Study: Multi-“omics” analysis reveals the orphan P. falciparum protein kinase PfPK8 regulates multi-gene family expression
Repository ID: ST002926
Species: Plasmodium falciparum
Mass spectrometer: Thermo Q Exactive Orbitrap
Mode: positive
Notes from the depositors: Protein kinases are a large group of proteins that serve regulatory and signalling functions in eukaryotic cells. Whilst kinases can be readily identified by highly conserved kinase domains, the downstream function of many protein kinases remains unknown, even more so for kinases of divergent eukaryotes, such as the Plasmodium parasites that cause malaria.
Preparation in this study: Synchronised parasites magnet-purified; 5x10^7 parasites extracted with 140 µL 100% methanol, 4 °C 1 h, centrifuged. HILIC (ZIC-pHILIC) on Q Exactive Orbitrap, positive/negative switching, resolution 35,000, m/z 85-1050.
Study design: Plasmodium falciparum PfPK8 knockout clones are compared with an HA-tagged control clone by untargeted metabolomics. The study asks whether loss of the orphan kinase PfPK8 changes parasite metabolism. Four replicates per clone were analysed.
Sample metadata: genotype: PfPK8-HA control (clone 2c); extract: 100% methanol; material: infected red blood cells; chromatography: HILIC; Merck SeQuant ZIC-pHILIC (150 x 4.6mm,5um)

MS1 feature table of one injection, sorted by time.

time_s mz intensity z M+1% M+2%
912 157.074 1.8e5 - - -
912 462.349 1.6e5 - - -
912 193.122 1.2e5 - - -
913 265.114 9.2e5 - - -
913 213.099 6.1e5 - - -
913 87.055 4.5e5 - - -
913 362.186 1.8e5 - - -
913 147.113 1.6e5 - - -
914 371.036 2.3e5 - - -
914 526.373 1.9e5 - - -
914 130.966 1.9e5 - - -
914 452.359 1.5e5 - - -
914 334.260 1.3e5 - - -
914 379.075 1.3e5 - - -
914 272.196 1.2e5 - - -
915 511.097 6.0e5 1 21 -
915 349.265 2.8e5 - - -
915 343.306 2.0e5 - - -
915 441.344 1.9e5 - - -
915 239.106 1.8e5 - - -
915 287.096 1.4e5 - - -
915 668.263 1.3e5 - - -
916 155.043 1.2e6 - - -
916 87.044 1.2e6 - - -
916 359.156 5.6e5 - - -
916 205.082 4.9e5 - - -
916 146.980 3.5e5 - - -
916 156.088 2.2e5 - - -
916 300.706 1.4e5 - - -
917 104.078 4.4e5 - - -
917 507.181 3.7e5 - - -
917 262.103 3.6e5 - - -
917 340.296 2.5e5 - - -
917 171.017 2.4e5 - - -
917 592.212 1.7e5 - - -
917 236.124 1.6e5 - - -
917 130.086 1.6e5 - - -
917 278.098 1.4e5 - - -
918 316.161 2.9e5 - - -
918 246.145 2.0e5 - - -
918 132.066 1.9e5 - - -
918 123.088 1.7e5 - - -
918 523.155 1.5e5 - - -
919 474.185 2.4e5 - - -
920 122.586 8.8e5 - - -
920 104.062 7.6e5 - - -
920 156.062 2.9e5 - - -
920 340.317 2.1e5 - - -
920 340.717 2.0e5 - - -
920 363.080 1.9e5 - - -
920 526.874 1.3e5 - - -
920 452.118 1.2e5 - - -
921 86.060 1.3e6 1 7 -
921 231.027 4.2e5 - - -
921 315.158 3.4e5 - - -
921 177.091 2.3e5 - - -
921 100.112 2.2e5 - - -
921 246.170 1.8e5 - - -
921 351.251 1.7e5 - - -
921 348.071 1.4e5 - - -
921 226.144 1.3e5 - - -
921 454.849 1.2e5 - - -
922 272.172 5.5e5 - - -
922 245.233 2.7e5 - - -
922 146.165 2.6e5 - - -
922 169.086 2.5e5 - - -
922 248.053 2.2e5 - - -
922 718.538 1.9e5 - - -
922 230.139 1.7e5 - - -
922 123.040 1.2e5 - - -
923 130.967 2.9e5 - - -
923 266.148 2.8e5 - - -
923 136.590 2.4e5 - - -
923 178.059 1.8e5 - - -
923 335.193 1.7e5 - - -
923 184.052 1.6e5 - - -
923 409.154 1.6e5 - - -
923 196.134 1.3e5 - - -
923 132.965 1.2e5 - - -
924 104.063 5.5e5 - - -
924 253.008 3.4e5 - - -
924 330.073 2.2e5 - - -
924 333.177 1.9e5 - - -
924 302.899 1.7e5 - - -
924 473.236 1.7e5 - - -
924 358.208 1.3e5 - - -
924 234.077 1.2e5 - - -
925 415.230 3.9e5 1 27 -
925 270.070 1.7e5 - - -
926 348.757 1.2e5 - - -
927 211.084 1.1e6 - - -
927 235.093 6.6e5 - - -
927 292.114 6.6e5 1 10 -
927 342.142 2.0e5 - - -
927 345.141 1.8e5 - - -
928 306.059 4.3e5 - - -
928 256.928 1.9e5 - - -
928 122.071 1.5e5 - - -
928 417.161 1.5e5 - - -
929 98.984 4.9e5 - - -
929 218.943 1.8e5 - - -
929 714.154 1.5e5 - - -
930 248.088 1.3e6 1 10 -
930 174.016 3.5e5 - - -
930 414.882 3.2e5 - - -
930 122.096 2.7e5 - - -
930 100.112 2.3e5 - - -
930 336.894 2.2e5 - - -
930 120.966 2.2e5 - - -
930 394.104 1.4e5 - - -
931 221.077 6.5e5 1 13 -
931 123.084 4.2e5 - - -
931 491.892 3.7e5 - - -
931 438.843 2.9e5 - - -
931 213.016 1.8e5 - - -
931 122.091 1.5e5 - - -
932 437.133 3.7e5 1 25 -
932 599.400 1.7e5 - - -
932 97.028 1.4e5 - - -
933 116.011 7.6e5 - - -
933 363.187 2.0e5 - - -
934 341.054 1.8e5 - - -
935 416.860 1.1e6 1 3 3
935 294.938 3.0e5 - - -
935 514.838 2.3e5 - - -
935 697.541 1.8e5 - - -
935 409.942 1.7e5 - - -
935 490.892 1.5e5 - - -
935 507.918 1.5e5 - - -
935 336.069 1.4e5 - - -
936 392.915 3.0e5 - - -
936 422.036 2.2e5 - - -
936 476.201 1.8e5 - - -
936 311.965 1.3e5 - - -
937 336.099 2.4e5 - - -
937 424.114 1.6e5 - - -
937 433.887 1.4e5 - - -
938 262.104 2.5e5 - - -
938 521.903 1.4e5 - - -
938 452.360 1.2e5 - - -
939 340.726 1.5e5 - - -
941 459.902 5.4e5 - - -
941 122.096 2.7e5 - - -
941 88.039 2.6e5 - - -
941 362.155 2.0e5 - - -
941 465.079 1.7e5 - - -
942 152.055 8.3e5 - - -
942 460.091 5.8e5 - - -
942 360.140 3.0e5 1 11 -
942 204.027 2.4e5 - - -
942 412.304 1.7e5 - - -
943 502.945 3.7e5 - - -
943 240.003 3.3e5 - - -
943 100.112 2.5e5 - - -
943 337.981 2.3e5 - - -
943 601.111 1.5e5 - - -
943 435.957 1.4e5 - - -
944 366.079 1.7e5 - - -
945 576.976 1.2e5 - - -
946 309.129 5.1e5 - - -
946 340.215 5.0e5 2 36 -
946 475.204 3.4e5 - - -
946 478.999 2.4e5 - - -
946 485.333 1.8e5 - - -
946 184.056 1.7e5 - - -
946 545.986 1.7e5 - - -
946 453.276 1.6e5 - - -
946 235.173 1.6e5 - - -
946 419.315 1.4e5 - - -
946 340.328 1.3e5 - - -
947 166.050 4.6e5 - - -
947 542.221 3.1e5 1 32 -
947 381.022 2.7e5 - - -
947 159.076 2.4e5 - - -
947 706.103 2.1e5 - - -
947 717.995 2.0e5 - - -
947 239.139 1.9e5 - - -
947 423.118 1.7e5 - - -
947 245.186 1.6e5 - - -
947 410.123 1.3e5 - - -
947 913.947 1.3e5 - - -
947 334.259 1.2e5 - - -
948 761.037 2.4e5 - - -
948 248.161 1.8e5 - - -
948 339.753 1.4e5 - - -
949 565.084 6.4e5 1 6 -
949 663.060 3.5e5 - - -
949 620.018 2.8e5 - - -
949 956.991 1.5e5 - - -
949 815.971 1.4e5 - - -
949 310.087 1.3e5 - - -
950 176.103 8.6e5 1 9 -
950 340.303 5.0e5 2 44 -
950 142.037 3.5e5 - - -
950 522.041 3.3e5 - - -
950 156.089 2.3e5 - - -
950 859.015 2.1e5 - - -
950 142.012 2.0e5 - - -
950 446.046 2.0e5 - - -
950 184.090 2.0e5 - - -
950 283.079 1.4e5 - - -
950 340.204 2.9e5 - - -
950 453.411 1.6e5 - - -
950 90.055 1.3e5 - - -
951 489.160 1.5e5 - - -
951 403.005 1.3e5 - - -
951 379.936 1.2e5 - - -
952 348.140 1.2e6 1 14 -
952 305.028 5.3e5 - - -
952 336.140 3.8e5 - - -
952 335.075 2.9e5 - - -
952 111.044 2.4e5 - - -
952 353.115 1.5e5 - - -
952 198.097 1.5e5 - - -
952 422.979 1.4e5 - - -
952 157.074 1.4e5 - - -
952 500.977 1.2e5 - - -
952 334.125 1.2e5 - - -
953 245.149 1.7e5 - - -
953 142.038 1.6e5 - - -
953 253.092 1.5e5 - - -
953 200.113 1.3e5 - - -
953 299.970 1.2e5 - - -
955 164.008 5.1e5 - - -
956 708.082 7.9e5 1 19 4
956 432.067 4.9e5 - - -
956 288.129 4.1e5 - - -
956 362.132 3.0e5 - - -
956 167.034 2.3e5 - - -
956 849.101 2.3e5 - - -
956 261.985 2.0e5 - - -
956 120.966 1.6e5 - - -
956 329.244 1.4e5 - - -
956 340.192 1.4e5 - - -
956 114.091 1.3e5 - - -
956 179.982 1.3e5 - - -
957 340.216 6.0e5 - - -
957 171.101 4.3e5 - - -
957 340.315 3.6e5 - - -
957 341.193 3.5e5 - - -
957 299.711 3.4e5 - - -
957 176.961 2.7e5 - - -
957 172.170 2.4e5 - - -
957 402.056 2.3e5 - - -
957 453.276 2.1e5 - - -
957 788.614 2.1e5 - - -
957 156.063 1.9e5 - - -
957 730.063 1.7e5 - - -
957 212.074 1.6e5 - - -
957 360.150 1.6e5 - - -
957 389.254 1.2e5 - - -
958 302.565 1.5e5 - - -
958 313.249 1.4e5 - - -
958 484.116 1.2e5 - - -
959 665.040 7.1e5 1 21 -
959 474.183 5.9e5 1 18 -
959 219.005 3.5e5 - - -
959 237.016 3.3e5 - - -
959 261.037 3.1e5 - - -
959 617.179 1.8e5 - - -
960 273.037 6.4e5 - - -
960 205.082 5.5e5 - - -
960 502.986 3.9e5 - - -
960 313.029 3.1e5 - - -
960 308.075 1.9e5 - - -
960 567.063 1.4e5 - - -
960 687.020 1.3e5 - - -
960 255.026 1.3e5 - - -
961 405.009 1.0e6 1 11 -
961 589.045 3.9e5 1 23 -
961 291.048 2.4e5 - - -
962 390.198 9.3e5 1 17 -
962 424.194 2.6e5 - - -
962 605.017 1.2e5 - - -
964 588.087 3.3e5 1 23 -
964 1013.124 1.9e5 1 29 -
965 319.113 4.8e5 1 6 -
965 417.138 1.6e5 - - -
965 476.173 1.5e5 - - -
966 508.003 5.8e5 1 17 -
966 422.036 4.2e5 1 15 -
966 366.097 2.2e5 - - -
966 200.068 1.7e5 - - -
966 327.035 1.7e5 - - -
967 319.161 3.7e5 - - -
967 346.041 3.2e5 - - -
967 545.044 3.1e5 - - -
968 324.059 9.1e5 1 12 -
968 182.058 3.4e5 - - -
968 156.090 1.8e5 - - -
968 88.039 1.4e5 - - -
968 371.025 1.4e5 - - -
968 893.128 1.3e5 - - -
969 469.050 4.8e5 1 15 -
969 632.076 3.9e5 1 16 -
969 112.051 2.0e5 - - -
969 434.187 1.2e5 - - -
970 207.998 3.3e5 - - -
970 460.167 2.0e5 - - -
971 263.013 2.0e5 - - -
971 340.327 1.2e5 - - -
972 340.216 5.0e5 - - -
972 404.189 2.9e5 1 26 -
973 502.251 9.7e5 1 23 7
973 185.116 2.7e5 - - -
973 120.966 1.7e5 - - -
974 142.590 2.9e5 - - -
975 340.315 2.1e5 - - -
975 487.109 1.6e5 - - -
975 574.140 1.4e5 - - -
976 411.114 3.5e5 - - -
976 340.204 2.9e5 - - -
976 290.146 1.4e5 - - -
977 376.182 2.9e5 - - -
977 509.090 1.4e5 - - -
978 442.147 4.5e5 - - -
978 213.048 2.5e5 - - -
978 367.109 2.3e5 - - -
978 222.108 1.5e5 - - -
978 347.249 1.4e5 - - -
979 284.122 1.4e5 - - -
980 199.033 7.0e5 - - -
981 215.006 2.7e5 - - -
981 285.175 2.5e5 - - -
981 327.080 1.3e5 - - -
982 159.040 2.5e5 - - -
982 235.129 1.6e5 - - -
982 362.131 1.2e5 - - -
983 289.162 2.5e5 - - -
983 280.114 1.2e5 - - -
984 305.098 5.5e5 1 16 -
984 386.047 5.2e5 1 14 -
984 152.057 2.3e5 - - -
984 692.273 1.8e5 1 34 -
985 250.093 3.1e5 - - -
985 727.122 1.5e5 - - -
986 245.234 1.5e5 - - -
987 298.097 5.6e5 - - -
987 321.058 1.6e5 - - -
988 261.156 4.3e5 - - -
988 441.111 4.2e5 1 24 -
988 303.048 2.0e5 - - -
988 443.134 2.0e5 - - -
988 766.064 1.7e5 - - -
990 340.303 5.5e5 - - -
990 171.113 4.7e5 - - -
990 399.201 2.3e5 - - -
990 293.084 1.6e5 - - -
990 156.091 1.5e5 - - -
990 842.058 1.4e5 - - -
990 340.192 1.3e5 - - -
990 624.096 1.2e5 - - -
992 214.091 4.7e5 - - -
992 373.047 3.8e5 2 41 -
992 340.225 3.7e5 - - -
992 100.112 3.0e5 - - -
992 198.149 2.9e5 - - -
992 300.108 2.7e5 - - -
992 285.145 2.4e5 - - -
992 200.076 2.2e5 - - -
992 194.118 2.0e5 - - -
992 136.062 1.7e5 - - -
992 138.055 1.7e5 - - -
992 307.213 1.6e5 - - -
992 123.055 1.6e5 - - -
992 229.155 1.5e5 - - -
992 341.218 1.5e5 - - -
992 585.244 1.5e5 - - -
992 102.055 1.5e5 - - -
992 188.128 1.5e5 - - -
992 462.348 1.5e5 - - -
992 399.100 1.4e5 - - -
992 260.169 1.2e5 - - -
992 132.965 1.2e5 - - -
992 735.572 1.2e5 - - -
993 288.129 1.6e5 - - -
993 864.037 1.2e5 - - -
993 278.064 7.1e5 - - -
993 261.037 5.9e5 - - -
993 225.016 3.9e5 - - -
993 351.251 1.3e5 - - -
994 234.145 1.1e6 1 13 -
994 396.139 2.5e5 - - -
994 521.067 1.6e5 - - -
994 127.039 1.5e5 - - -
994 298.993 1.5e5 - - -
995 283.019 7.0e5 1 9 -
995 325.160 5.9e5 1 13 -
995 187.000 5.1e5 - - -
997 291.130 3.5e5 1 16 -
997 208.982 2.0e5 - - -
997 304.161 8.4e5 1 12 -
998 243.027 6.2e5 1 4 -
998 377.166 2.6e5 1 12 -
998 203.007 1.3e5 - - -
999 404.025 2.0e5 - - -
999 159.605 1.3e5 - - -
1000 360.140 2.7e5 - - -
1002 391.182 1.6e5 - - -
1003 260.053 4.2e5 - - -
